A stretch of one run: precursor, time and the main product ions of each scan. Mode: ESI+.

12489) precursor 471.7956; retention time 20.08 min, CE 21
88.930;596  102.128;999  130.898;602
413.266;913  445.862;541

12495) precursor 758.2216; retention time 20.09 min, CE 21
83.905;41  149.045;112  221.084;81
225.043;37  281.051;149  299.062;304
341.017;73  355.070;124  359.028;95
415.036;149  429.089;148  452.040;37
503.107;119  758.221;999

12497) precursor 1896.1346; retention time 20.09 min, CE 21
156.112;905  169.283;747  208.222;874
210.366;999  317.260;834  332.415;809
403.052;859  576.103;821  1443.113;868

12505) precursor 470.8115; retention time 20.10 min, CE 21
203.085;999  363.791;237  408.788;403
413.267;409

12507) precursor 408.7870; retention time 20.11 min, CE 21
115.062;260  159.893;207  174.001;226
180.088;212  196.042;200  197.959;192
211.847;199  254.014;200  308.808;359
318.792;999  324.033;204  408.787;786

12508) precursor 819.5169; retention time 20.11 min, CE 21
103.748;533  156.139;559  156.175;999
158.114;539  212.434;588  290.439;609
479.650;658

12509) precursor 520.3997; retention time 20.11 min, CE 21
67.882;999  127.883;943  218.133;866
279.861;837  340.226;940  474.263;929

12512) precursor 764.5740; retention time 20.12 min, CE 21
102.128;999  764.574;351

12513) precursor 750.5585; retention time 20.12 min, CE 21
88.112;999  750.558;569

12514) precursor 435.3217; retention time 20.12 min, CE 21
106.929;271  131.931;259  234.150;274
435.326;999

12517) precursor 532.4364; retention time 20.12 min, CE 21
142.123;999  276.737;202  293.967;243
449.957;256

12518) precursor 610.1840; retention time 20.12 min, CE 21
65.034;113  127.977;128  139.918;113
214.182;120  252.214;128  355.070;826
373.372;133  518.533;118  537.537;168
610.185;999

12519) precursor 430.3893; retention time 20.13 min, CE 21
60.081;167  64.977;123  70.880;75
112.055;74  158.964;999  411.926;71
421.917;69  428.769;75  430.389;110

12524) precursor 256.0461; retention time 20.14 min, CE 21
125.107;110  194.009;607  256.046;999

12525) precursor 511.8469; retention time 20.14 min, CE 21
98.013;650  125.849;609  133.086;888
200.089;558  206.101;607  279.990;616
406.792;896  424.358;655  469.800;999

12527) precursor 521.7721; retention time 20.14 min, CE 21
102.128;423  111.085;266  188.013;289
223.066;325  249.046;324  330.845;999
336.965;327  521.773;891

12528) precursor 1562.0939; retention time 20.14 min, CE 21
224.833;999  365.108;949  366.898;986
375.195;974  608.866;859  775.243;948

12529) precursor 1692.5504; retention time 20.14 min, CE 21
151.810;882  163.573;913  178.463;874
208.915;950  248.795;879  363.607;902
535.298;999  947.480;877  951.895;971
1130.723;866  1217.236;937

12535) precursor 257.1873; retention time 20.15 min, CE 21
59.062;8  195.012;17  225.740;8
246.791;9  257.188;999

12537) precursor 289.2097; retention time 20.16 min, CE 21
53.165;93  58.736;102  78.454;126
88.112;999  167.536;101  202.089;193

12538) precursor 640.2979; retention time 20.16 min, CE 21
80.027;222  102.128;999  103.131;223
132.866;183  161.948;190  221.222;186
319.093;212  338.674;203  364.109;244
376.238;199  461.174;245  517.323;207

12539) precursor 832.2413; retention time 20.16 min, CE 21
95.951;68  120.089;65  149.091;72
221.084;120  240.173;72  255.827;72
271.841;68  281.052;93  299.061;97
355.070;469  359.029;82  367.417;66
415.036;131  832.238;999

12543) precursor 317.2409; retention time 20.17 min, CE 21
102.128;999  207.138;98  231.770;104
231.924;99  314.835;94

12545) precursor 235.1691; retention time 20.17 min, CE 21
103.143;13  179.107;16  202.946;15
235.169;999

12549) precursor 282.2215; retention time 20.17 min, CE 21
52.063;32  132.063;33  188.067;31
282.222;999

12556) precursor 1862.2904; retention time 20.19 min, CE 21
158.848;774  216.825;830  225.574;835
346.096;755  372.967;834  506.423;769
567.637;770  693.931;904  727.486;815
737.217;922  1106.585;981  1694.097;999
1720.855;906

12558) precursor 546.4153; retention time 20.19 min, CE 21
146.050;225  156.139;999  245.853;218
311.298;245  448.489;226  513.844;232

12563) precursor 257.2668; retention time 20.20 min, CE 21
130.982;12  195.013;32  196.005;21
202.066;14  257.267;999

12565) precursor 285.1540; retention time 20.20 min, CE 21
66.974;78  116.966;338  159.013;645
174.935;77  201.060;469  241.091;135
243.107;861  285.154;999

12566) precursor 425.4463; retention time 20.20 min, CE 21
50.929;318  234.126;257  294.776;321
337.266;293  365.789;999  383.801;473
397.412;306

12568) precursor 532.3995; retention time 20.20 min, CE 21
76.020;226  142.123;999  169.214;212
191.848;215  199.222;197  246.901;195
342.000;195  350.850;231  350.940;186

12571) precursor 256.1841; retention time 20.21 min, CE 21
125.107;5  194.009;40  256.184;999

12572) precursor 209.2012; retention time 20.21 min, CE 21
149.023;35  167.034;5  209.201;999

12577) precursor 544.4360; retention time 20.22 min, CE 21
78.020;678  158.964;999  179.863;715
198.984;696  208.042;842  224.020;813
271.162;788  309.975;800  421.937;665

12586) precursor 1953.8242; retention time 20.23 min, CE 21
309.582;833  362.694;901  364.039;883
425.693;721  466.176;718  608.793;846
871.876;710  1631.806;999  1741.316;960

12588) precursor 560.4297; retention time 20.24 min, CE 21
77.967;566  91.127;447  158.964;670
170.154;999  210.835;540  304.001;601
309.952;473  475.807;600

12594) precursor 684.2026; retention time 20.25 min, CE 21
73.047;102  101.858;51  217.901;48
221.085;87  225.043;77  239.095;93
281.051;56  341.018;120  355.070;261
359.028;308  429.089;430  684.203;999

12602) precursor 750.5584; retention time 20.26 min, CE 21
88.112;999  750.558;558

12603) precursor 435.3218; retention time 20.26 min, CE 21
50.022;199  60.079;216  84.916;192
114.076;201  152.138;181  270.964;205
278.224;225  326.325;211  341.851;246
426.977;192  432.031;203  435.326;999

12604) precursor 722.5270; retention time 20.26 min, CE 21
409.306;27  495.265;115  551.329;224
607.390;352  663.454;339  664.460;39
722.526;999

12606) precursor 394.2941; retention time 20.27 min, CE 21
55.934;468  71.086;774  138.950;394
150.027;590  151.028;448  178.792;456
209.118;999  231.130;454  294.725;474
394.298;896

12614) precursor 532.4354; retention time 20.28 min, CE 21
142.123;999  177.805;189  391.135;189
491.595;195

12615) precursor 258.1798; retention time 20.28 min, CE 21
116.970;33  148.879;28  165.856;28
196.004;77  218.787;34  258.179;999

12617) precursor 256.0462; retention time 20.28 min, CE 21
125.107;98  194.009;603  256.046;999

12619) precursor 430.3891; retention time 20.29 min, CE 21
60.081;196  64.978;94  158.964;999
162.945;59  189.020;64  276.158;57
344.129;60  374.381;63  430.389;127

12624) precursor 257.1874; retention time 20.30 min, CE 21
195.012;16  196.006;14  232.207;8
257.188;999

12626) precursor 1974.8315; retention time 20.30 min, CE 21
195.681;979  309.428;930  552.656;945
985.053;884  1333.919;999

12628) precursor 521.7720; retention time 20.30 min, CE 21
56.949;200  102.128;288  107.143;209
123.999;211  330.844;999  521.773;772

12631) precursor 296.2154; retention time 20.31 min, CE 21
90.977;17  125.107;226  207.186;439
296.215;999

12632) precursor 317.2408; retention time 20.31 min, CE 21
67.089;75  89.118;70  102.128;999
255.156;76  288.253;86

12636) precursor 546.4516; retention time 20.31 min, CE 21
64.977;446  140.077;309  156.138;999
158.964;396  188.210;311  319.724;322

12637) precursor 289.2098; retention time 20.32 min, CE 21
88.112;999  96.090;96  146.058;98
171.821;107  180.050;119  195.123;128

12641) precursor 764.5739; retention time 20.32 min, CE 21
102.128;999  764.574;370

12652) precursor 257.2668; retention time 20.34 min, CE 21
124.110;10  195.012;30  196.005;16
202.078;52  203.081;15  257.267;999

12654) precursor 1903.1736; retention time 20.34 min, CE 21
184.698;223  202.078;999  274.269;204
280.017;202  439.328;220  636.587;200

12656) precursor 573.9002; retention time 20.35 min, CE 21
102.096;188  127.913;244  202.078;999
258.934;177  301.065;195  320.680;165
428.453;166  428.494;165  487.564;224

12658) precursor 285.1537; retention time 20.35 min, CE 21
50.002;72  84.941;81  116.966;293
131.978;87  159.013;562  199.044;83
201.060;496  202.077;400  241.092;260
243.107;756  246.798;80  285.154;999

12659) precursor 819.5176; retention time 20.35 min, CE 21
156.174;398  158.964;171  202.078;999
203.082;171  239.261;177  338.140;191
365.225;210  510.794;191  598.999;184
637.861;167  648.043;226  795.714;187

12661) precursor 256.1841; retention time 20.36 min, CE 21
125.107;8  174.106;5  194.009;40
202.078;13  256.184;999

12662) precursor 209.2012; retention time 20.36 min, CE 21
127.123;5  149.023;35  167.034;6
202.077;12  209.201;999

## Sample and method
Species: Homo sapiens; human cytomegalovirus
Instrument: Thermo Orbitrap Exploris 240
Material: cultured primary fibroblast cells
Method: positive mode, reversed phase C18
Strain: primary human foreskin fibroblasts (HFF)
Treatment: HCMV infection with vehicle (water)
Time: 72 hours post infection
This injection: dna synthesis inhibtor: H20 Time
Title: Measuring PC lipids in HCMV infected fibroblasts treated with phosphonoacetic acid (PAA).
